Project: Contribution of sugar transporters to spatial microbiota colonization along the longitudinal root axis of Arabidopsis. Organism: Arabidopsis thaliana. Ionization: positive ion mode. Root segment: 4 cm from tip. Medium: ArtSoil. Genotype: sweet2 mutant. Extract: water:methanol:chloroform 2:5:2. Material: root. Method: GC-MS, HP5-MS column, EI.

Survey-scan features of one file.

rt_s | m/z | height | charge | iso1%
702 | 143.0 | 2.2e3 | - | -
702 | 204.0 | 2.8e3 | - | -
702 | 261.1 | 1.3e3 | - | -
703 | 383.1 | 3.5e3 | 1 | 27
704 | 169.0 | 2.0e3 | - | -
704 | 83.0 | 2.4e3 | - | -
704 | 153.0 | 1.3e3 | - | -
704 | 201.0 | 1.8e3 | - | -
705 | 313.1 | 1.4e3 | 1 | 30
705 | 299.0 | 1.1e3 | - | -
705 | 198.0 | 2.0e3 | - | -
705 | 247.1 | 2.8e3 | 1 | 27
705 | 129.0 | 3.8e3 | - | -
705 | 100.0 | 2.2e3 | - | -
705 | 156.0 | 1.8e3 | - | -
705 | 257.0 | 1.8e3 | - | -
705 | 155.0 | 1.4e3 | - | -
705 | 157.0 | 1.2e3 | - | -
706 | 243.0 | 1.2e3 | - | -
707 | 142.0 | 1.2e3 | - | -
707 | 437.1 | 1.3e3 | 1 | 22
707 | 279.0 | 1.2e3 | - | -
707 | 184.0 | 6.6e3 | 1 | 21
707 | 110.0 | 4.5e3 | - | -
707 | 224.0 | 3.5e3 | 1 | 24
707 | 221.0 | 1.5e3 | - | -
707 | 259.0 | 1.3e3 | - | -
708 | 130.0 | 9.7e3 | - | -
708 | 70.0 | 4.6e3 | - | -
708 | 66.9 | 1.7e3 | - | -
708 | 205.0 | 1.3e3 | - | -
708 | 82.0 | 1.2e3 | - | -
708 | 92.0 | 1.2e3 | - | -
708 | 132.0 | 6.7e3 | - | -
708 | 116.0 | 2.4e3 | - | -
708 | 250.1 | 8.2e3 | 1 | 20
708 | 91.0 | 6.8e3 | - | -
708 | 114.0 | 1.9e3 | - | -
708 | 159.0 | 1.6e3 | - | -
708 | 84.0 | 6.0e3 | - | -
708 | 105.0 | 5.8e3 | - | -
708 | 118.0 | 2.3e3 | - | -
708 | 65.0 | 1.7e3 | - | -
708 | 144.0 | 1.6e3 | - | -
709 | 104.0 | 3.1e3 | - | -
709 | 102.0 | 3.4e3 | - | -
709 | 187.0 | 1.5e3 | - | -
709 | 204.1 | 1.4e3 | - | -
709 | 145.0 | 1.2e3 | - | -
709 | 153.1 | 2.4e3 | - | -
709 | 83.0 | 2.1e3 | - | -
712 | 191.0 | 2.9e3 | - | -
712 | 332.1 | 2.7e3 | - | -
712 | 160.0 | 2.2e3 | - | -
712 | 333.1 | 1.5e3 | 1 | 30
713 | 98.0 | 2.0e3 | - | -
713 | 85.1 | 8.8e3 | - | -
713 | 83.0 | 1.7e3 | - | -
713 | 112.0 | 1.3e3 | - | -
713 | 113.1 | 2.6e3 | - | -
713 | 226.2 | 1.6e3 | - | -
713 | 141.0 | 1.5e3 | - | -
713 | 99.1 | 2.9e3 | - | -
713 | 70.0 | 2.8e3 | - | -
713 | 67.0 | 1.7e3 | - | -
716 | 159.1 | 8.5e3 | 1 | 13
716 | 116.0 | 5.7e3 | - | -
716 | 143.0 | 1.9e3 | - | -
716 | 233.1 | 1.2e3 | - | -
716 | 191.1 | 3.5e3 | - | -
716 | 118.0 | 2.6e3 | - | -
716 | 218.0 | 1.8e3 | - | -
716 | 157.0 | 1.6e3 | - | -
716 | 393.1 | 1.5e3 | - | -
716 | 234.1 | 7.3e3 | 1 | 20
716 | 307.1 | 4.8e3 | - | -
716 | 231.0 | 2.6e3 | - | -
716 | 308.1 | 2.3e3 | 1 | 19
716 | 221.0 | 1.7e3 | - | -
716 | 305.0 | 1.2e3 | - | -
716 | 243.0 | 1.2e3 | - | -
717 | 299.0 | 1.6e3 | - | -
717 | 373.0 | 1.2e3 | 1 | 38
717 | 217.0 | 3.4e3 | - | -
718 | 155.0 | 1.6e3 | - | -
718 | 125.0 | 1.2e3 | - | -
719 | 283.0 | 2.6e3 | 1 | 26
719 | 211.0 | 6.6e3 | - | -
719 | 363.1 | 1.5e3 | 1 | 21
720 | 227.0 | 2.0e3 | - | -
720 | 66.9 | 2.1e3 | - | -
720 | 211.9 | 1.2e3 | - | -
720 | 281.0 | 1.3e3 | 1 | 31
722 | 156.0 | 6.4e3 | - | -
722 | 157.0 | 2.9e3 | - | -
722 | 179.0 | 1.7e3 | - | -
723 | 327.1 | 3.3e3 | 1 | 35
723 | 254.0 | 1.5e3 | - | -
724 | 310.1 | 2.5e3 | 1 | 32
724 | 244.0 | 1.5e3 | - | -
